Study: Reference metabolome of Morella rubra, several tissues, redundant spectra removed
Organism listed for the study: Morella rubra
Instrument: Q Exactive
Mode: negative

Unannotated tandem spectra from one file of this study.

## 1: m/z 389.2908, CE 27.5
mass/charge Int.
=======================
59.0124     1000
80.9640     55
197.1185    54
216.9515    47

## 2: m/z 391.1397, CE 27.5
mass/charge Int.
=======================
59.0125     138
69.8777     48
121.0282    139
122.0367    63
123.0440    77
133.0280    57
135.0442    53
136.0519    227
137.0595    38
149.0234    254
150.0312    779
151.0394    182
151.0754    33
164.0470    91
165.0548    472
180.0416    34
181.0490    65
195.0655    511
229.0866    50
283.0963    65
284.1036    31
311.0919    72
343.1183    1000
344.1215    114
391.1406    161

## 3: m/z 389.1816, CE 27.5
mass/charge Int.
=======================
59.0125     59
71.0125     41
113.0233    34
165.1275    238
183.1382    858
184.1416    59
227.1283    1000
228.1317    74
251.1287    34

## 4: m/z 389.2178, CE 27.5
mass/charge Int.
=======================
55.0176     64
57.0332     62
59.0125     387
71.0125     1000
73.0282     302
83.0125     145
85.0282     499
87.0074     46
89.0230     123
95.0125     72
99.0076     138
101.0232    704
113.0233    413
143.0338    48
147.1172    45
159.0290    120
161.0446    520
389.2177    630

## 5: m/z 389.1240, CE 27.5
mass/charge Int.
=======================
143.0492    78
185.0599    115
227.0707    1000
228.0742    88

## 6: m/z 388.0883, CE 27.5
mass/charge Int.
=======================
61.9870     1000
89.0305     33
118.9420    32
163.0375    35
207.2198    33

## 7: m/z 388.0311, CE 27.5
mass/charge Int.
=======================
107.0128    159
111.0076    203
123.0073    283
125.0234    264
137.0236    128
139.0027    525
141.0178    195
151.0024    447
153.0183    171
154.9977    159
163.0030    151
165.0181    141
166.9980    696
169.0127    127
177.0178    126
178.9972    576
180.0050    316
190.0134    155
192.0289    150
194.9928    1000
202.0139    176
205.0128    166
206.9932    358
209.0086    339
218.0086    134
222.9877    228
259.0248    139
287.0205    124
303.0140    125
321.0255    135
326.0314    144
342.0247    127
343.0095    261
348.0118    579
370.0197    270
388.0256    381

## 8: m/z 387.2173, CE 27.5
mass/charge Int.
=======================
117.0335    158
119.0491    231
145.0285    1000
146.0320    51
163.0392    143
241.1805    71
387.2174    284

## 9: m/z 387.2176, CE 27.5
mass/charge Int.
=======================
117.0334    183
119.0491    243
145.0285    1000
146.0318    42
163.0392    138
241.1809    66
387.2176    245

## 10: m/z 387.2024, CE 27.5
mass/charge Int.
=======================
55.0174     35
57.0331     36
58.0047     54
59.0125     1000
71.0125     943
72.9918     63
73.0282     127
83.0126     81
85.0282     261
87.0075     51
89.0231     782
95.0126     68
99.0077     51
101.0232    615
113.0232    363
119.0338    357
125.0235    35
131.0338    41
143.0338    60
152.0832    119
153.0906    31
159.0291    42
161.0445    164
179.0556    75
225.1491    79
387.2022    780

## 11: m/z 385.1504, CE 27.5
mass/charge Int.
=======================
59.0125     388
71.0125     297
72.9919     31
73.0280     37
85.0282     61
89.0232     258
101.0232    138
113.0232    156
119.0341    95
119.0490    138
120.0569    31
125.0232    41
133.1014    45
135.1170    175
146.0724    48
159.1164    36
161.0963    352
166.0265    46
179.0554    40
179.1070    1000
180.1104    52
181.0499    154
203.1073    143
221.1192    63
223.0971    566
224.1009    43
265.1079    33

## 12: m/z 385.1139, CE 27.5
mass/charge Int.
=======================
59.0124     107
71.0125     43
73.0282     48
87.0073     58
115.0025    146
169.0716    43
174.0162    818
175.0229    107
209.0810    43
295.0831    131
325.0924    146
325.2484    40
385.1144    1000

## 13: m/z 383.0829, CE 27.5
mass/charge Int.
=======================
85.0282     80
191.0553    1000
192.0587    48

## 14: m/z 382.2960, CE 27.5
mass/charge Int.
=======================
59.0125     1000
284.1003    35
338.1467    98

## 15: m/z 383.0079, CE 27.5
mass/charge Int.
=======================
57.0332     83
59.0126     52
83.0124     46
109.0285    41
123.0439    47
125.0233    1000
126.0263    33
137.0236    31
149.0231    54
150.0309    31
151.0028    115
151.0390    118
152.0108    60
153.0185    135
175.0394    158
177.0184    196
178.9975    119
189.0546    31
199.0394    75
217.0499    99
230.9960    151
241.0500    77
259.0605    42
275.0564    58
285.0403    606
286.0435    46
303.0510    503
304.0530    59
383.0076    861

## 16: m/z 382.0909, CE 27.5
mass/charge Int.
=======================
61.9870     663
79.0176     239
149.0598    309
193.0499    423
211.1119    83
255.1023    235
297.1131    1000
298.1164    117
382.0908    218

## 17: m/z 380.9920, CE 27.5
mass/charge Int.
=======================
59.0125     61
63.0226     32
65.0018     59
83.0125     38
107.0127    142
121.0285    106
151.0027    465
178.9978    196
301.0353    1000
302.0383    85
380.9916    160

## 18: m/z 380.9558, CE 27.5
mass/charge Int.
=======================
125.0234    123
169.0133    37
300.9988    1000
302.0027    74

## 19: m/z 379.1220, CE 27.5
mass/charge Int.
=======================
96.9588     1000
379.1218    431

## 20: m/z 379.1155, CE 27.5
mass/charge Int.
=======================
59.0124     39
149.0234    33
150.0312    441
178.0265    375
210.0160    73
254.0944    59
282.0897    145
297.1131    1000
298.1159    90

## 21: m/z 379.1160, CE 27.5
mass/charge Int.
=======================
79.0176     207
149.0598    248
193.0500    388
211.1122    53
255.1024    201
297.1131    1000
298.1162    109

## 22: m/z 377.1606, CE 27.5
mass/charge Int.
=======================
121.0285    87
122.0365    49
149.0235    944
150.0315    241
164.0471    152
165.0548    254
167.0702    52
180.0419    32
195.0655    143
314.1159    323
329.1393    1000
330.1424    84

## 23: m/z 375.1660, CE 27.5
mass/charge Int.
=======================
57.0332     59
58.0047     34
59.0125     390
61.0441     19
71.0126     372
72.9919     49
73.0281     77
83.0128     57
85.0283     143
87.0073     25
89.0232     280
89.9446     19
99.0075     41
101.0233    291
113.0233    161
119.0340    140
125.0234    63
138.8994    18
142.0714    20
143.0349    21
161.0446    40
177.0914    73
179.0558    40
231.8881    20
255.0881    65
357.1544    287
358.1576    28
375.1660    1000

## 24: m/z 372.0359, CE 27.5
mass/charge Int.
=======================
65.0019     173
95.0125     105
107.0127    157
109.0283    126
109.9998    125
111.0077    203
123.0076    142
125.0236    217
137.0233    194
139.0028    421
149.0234    102
151.0028    546
152.0111    193
163.0026    114
164.9818    138
165.0181    147
165.9901    141
166.9980    243
169.0135    130
177.0186    243
178.9980    734
180.0049    149
192.0293    101
193.0137    292
194.9932    204
202.0139    166
206.9927    150
218.0089    116
230.0090    111
287.0202    191
305.0296    110
327.0135    161
332.0173    1000
345.0238    165
354.0255    172
372.0306    547

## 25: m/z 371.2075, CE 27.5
mass/charge Int.
=======================
55.0176     79
57.0333     77
59.0125     488
71.0125     1000
73.0282     311
83.0126     148
85.0282     451
87.0075     42
89.0231     195
95.0126     83
99.0076     144
101.0232    780
113.0233    386
119.0340    67
143.0339    56
159.0290    91
161.0446    472
209.1542    104
371.2072    397

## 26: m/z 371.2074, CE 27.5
mass/charge Int.
=======================
55.0176     78
57.0332     74
59.0125     465
71.0125     1000
72.9918     41
73.0282     291
83.0125     147
85.0282     455
87.0076     48
89.0231     210
95.0126     58
99.0076     139
101.0232    773
113.0233    377
119.0339    74
125.0231    33
143.0340    49
159.0290    97
161.0446    476
209.1540    103
371.2071    418

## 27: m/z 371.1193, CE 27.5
mass/charge Int.
=======================
59.0125     192
71.0126     253
72.9918     200
73.0281     54
75.0076     106
85.0282     180
87.0076     241
89.0229     79
99.0075     65
101.0232    85
103.0025    138
109.0280    108
111.8653    48
113.0233    102
115.0021    61
117.0180    100
119.0336    67
127.0393    52
147.0285    57
191.0555    1000
193.0322    55

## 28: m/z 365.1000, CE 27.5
mass/charge Int.
=======================
59.0125     61
79.0175     77
111.0439    70
135.0442    94
151.0388    33
164.0466    37
179.0343    52
241.0871    44
255.1028    54
283.0974    1000
284.1009    78
323.0772    33

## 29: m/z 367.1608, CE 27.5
mass/charge Int.
=======================
55.0176     40
57.0331     39
59.0125     335
61.9870     52
69.9505     113
71.0125     479
73.0282     245
83.0126     103
85.0283     246
89.0232     124
95.0123     36
99.0076     94
101.0232    518
113.0230    166
131.0341    48
161.0446    227
235.1182    1000
235.1420    58
236.1203    43
307.1036    31
367.1607    807

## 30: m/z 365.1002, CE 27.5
mass/charge Int.
=======================
59.0126     81
107.0125    46
135.0080    91
136.0156    195
164.0109    145
179.0337    57
268.0743    68
283.0975    1000
284.1003    102

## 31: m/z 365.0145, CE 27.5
mass/charge Int.
=======================
59.0125     259
65.0018     164
71.0127     125
83.0125     255
95.0126     335
99.0077     230
111.0073    435
113.0233    142
123.0076    661
125.0232    333
139.0024    743
141.0183    312
151.0027    807
153.0181    293
154.9974    359
163.0023    135
164.9822    119
166.9976    1000
169.0130    195
178.9980    806
190.9984    126
191.0341    124
194.9924    641
205.0130    151
206.9926    283
209.0082    317
213.0026    213
222.9885    384
229.0133    129
235.0239    121
247.0244    207
257.0086    170
259.0252    138
275.0176    152
347.0032    289
365.0119    162

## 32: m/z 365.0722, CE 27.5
mass/charge Int.
=======================
59.0125     36
85.0281     87
93.0334     33
153.0182    69
191.0553    1000
192.0587    31

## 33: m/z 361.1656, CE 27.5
mass/charge Int.
=======================
59.0123     23
69.9720     26
71.0123     21
85.0280     15
93.0333     32
101.0229    17
109.0283    70
119.0486    12
121.0285    315
122.0364    197
123.0436    27
124.0151    27
129.0332    20
134.0360    11
135.0435    28
136.0514    18
137.0235    30
146.0357    19
147.0442    109
148.0515    10
149.0592    25
154.0253    27
159.0436    10
161.0599    45
164.0466    16
165.0548    313
166.0577    11
173.0592    10
179.0705    132
223.0962    15
313.1431    14
315.1239    33
316.1294    13
346.1424    111
347.1448    15
361.1642    1000

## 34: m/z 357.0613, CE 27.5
mass/charge Int.
=======================
121.0284    1000
122.0317    38
181.0652    65
225.0552    60
313.0718    78
357.0614    293

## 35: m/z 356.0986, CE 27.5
mass/charge Int.
=======================
106.0651    1000
107.0685    40
150.0551    818
151.0586    34
164.0709    126
192.0659    94
194.0451    123
356.0984    61

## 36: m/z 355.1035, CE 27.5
mass/charge Int.
=======================
59.0125     69
71.0126     38
89.0231     32
132.0207    104
134.0363    78
160.0157    602
175.0392    1000
176.0429    55
193.0499    152
217.0499    52
355.1048    42

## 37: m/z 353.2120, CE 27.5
mass/charge Int.
=======================
96.9589     32
163.1118    934
164.1153    50
177.0911    677
178.0945    45
353.2118    1000

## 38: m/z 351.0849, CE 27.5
mass/charge Int.
=======================
59.0125     49
79.0177     96
97.0281     44
121.0282    93
165.0184    104
171.0443    39
183.0804    50
225.0910    63
227.0704    42
269.0817    1000
270.0850    82
309.0619    36

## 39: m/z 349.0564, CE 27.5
mass/charge Int.
=======================
93.0333     41
95.0126     32
97.0282     144
121.0284    141
123.0076    141
137.0234    462
151.0027    108
165.0184    1000
166.0217    40
197.0448    469
317.0298    44
349.0565    124

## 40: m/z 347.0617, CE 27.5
mass/charge Int.
=======================
59.0124     58
67.0175     69
71.0124     38
83.0126     115
95.0128     46
111.0075    394
123.0076    181
139.0026    492
141.0185    40
166.9977    1000
168.0012    68
185.0079    211
347.0611    90
